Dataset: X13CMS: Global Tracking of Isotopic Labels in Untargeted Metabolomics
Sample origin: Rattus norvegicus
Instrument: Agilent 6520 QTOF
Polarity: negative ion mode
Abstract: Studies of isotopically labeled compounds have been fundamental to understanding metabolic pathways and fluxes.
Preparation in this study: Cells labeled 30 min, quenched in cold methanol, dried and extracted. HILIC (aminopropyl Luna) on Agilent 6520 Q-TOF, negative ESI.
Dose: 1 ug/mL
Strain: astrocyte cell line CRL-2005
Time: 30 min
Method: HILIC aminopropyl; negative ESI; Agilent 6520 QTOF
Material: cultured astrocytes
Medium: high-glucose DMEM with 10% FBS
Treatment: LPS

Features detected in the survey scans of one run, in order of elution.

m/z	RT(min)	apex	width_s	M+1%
858.052	16.85	6.9e3	107	-
926.483	16.85	3.7e3	154	-
1359.980	16.85	2.7e3	7	-
1201.966	16.85	2.7e3	21	-
1429.969	16.85	2.6e3	16	-
997.998	16.87	3.3e3	55	-
1243.984	16.87	2.7e3	48	-
1035.968	16.87	2.7e3	28	-
1266.497	16.87	2.6e3	12	-
1297.982	16.87	2.4e3	27	-
590.076	16.88	8.0e3	102	-
1282.961	16.88	3.2e3	179	-
774.504	16.88	3.2e3	96	-
673.078	16.88	3.0e3	31	-
918.044	16.88	2.7e3	12	-
1231.979	16.88	2.6e3	30	-
1218.979	16.88	2.4e3	20	-
1215.982	16.88	2.4e3	7	-
776.059	16.90	1.2e4	107	-
284.049	16.90	9.7e3	80	-
508.074	16.90	8.2e3	96	-
754.078	16.90	7.0e3	100	33
670.010	16.90	4.9e3	63	-
1288.994	16.90	3.1e3	12	-
837.074	16.90	2.8e3	31	-
1091.491	16.90	2.7e3	39	-
886.488	16.90	2.5e3	29	-
1301.965	16.90	2.5e3	13	-
1202.971	16.90	2.3e3	8	-
427.018	16.91	7.2e3	137	-
730.031	16.91	2.9e3	18	-
1130.477	16.91	2.7e3	7	-
1393.948	16.91	2.4e3	14	-
238.024	16.93	4.0e3	59	-
202.047	16.93	3.7e3	56	-
915.999	16.93	3.7e3	65	-
1003.008	16.93	2.9e3	19	-
1023.991	16.93	2.5e3	11	-
1329.982	16.93	2.5e3	15	-
1296.965	16.93	2.4e3	8	-
